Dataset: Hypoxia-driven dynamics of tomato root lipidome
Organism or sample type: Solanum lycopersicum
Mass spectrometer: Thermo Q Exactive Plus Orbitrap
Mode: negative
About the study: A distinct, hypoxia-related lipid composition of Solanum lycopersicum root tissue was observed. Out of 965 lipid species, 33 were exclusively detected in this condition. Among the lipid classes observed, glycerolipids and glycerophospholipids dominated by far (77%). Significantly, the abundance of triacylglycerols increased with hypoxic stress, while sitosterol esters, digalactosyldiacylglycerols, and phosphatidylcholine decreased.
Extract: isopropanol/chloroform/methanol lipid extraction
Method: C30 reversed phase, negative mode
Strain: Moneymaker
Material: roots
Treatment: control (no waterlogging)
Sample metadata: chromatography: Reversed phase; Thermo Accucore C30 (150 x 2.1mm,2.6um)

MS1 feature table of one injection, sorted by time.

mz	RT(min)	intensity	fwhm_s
113.0230	38.88	7.8e4	6
144.9165	38.91	1.1e5	15
128.9273	38.91	7.5e4	56
116.9237	38.91	7.1e4	14
245.8486	38.92	8.0e4	70
144.9792	38.93	9.5e4	10
379.9385	38.93	7.3e4	36
115.9152	38.95	1.2e5	12
351.9071	38.95	9.9e4	54
115.9158	38.98	1.1e5	6
134.8937	39.00	3.3e5	2
217.8535	39.01	1.2e5	42
115.8794	39.02	1.2e5	7
144.9286	39.02	9.4e4	4
202.8567	39.02	7.5e4	55
160.9782	39.02	6.8e4	34
148.9379	39.03	1.1e5	42
117.9237	39.05	1.5e5	56
115.8782	39.05	1.1e5	4
363.9436	39.05	9.7e4	55
216.8533	39.06	5.2e5	53
358.8261	39.06	8.1e4	50
115.9592	39.07	1.2e5	2
116.9676	39.07	6.7e4	11
198.8637	39.08	1.4e5	65
336.9124	39.08	1.1e5	68
144.9164	39.08	9.1e4	12
116.9237	39.10	6.9e4	12
115.9153	39.11	1.1e5	7
115.9157	39.11	8.5e4	4
144.9281	39.13	9.8e4	11
144.8666	39.15	8.7e4	5
335.9123	39.16	4.3e5	69
115.9152	39.17	1.1e5	12
115.9607	39.17	8.9e4	4
144.9801	39.17	7.5e4	4
134.9206	39.21	1.5e5	8
116.9236	39.21	7.4e4	6
144.9174	39.22	1.1e5	8
113.0228	39.22	7.2e4	4
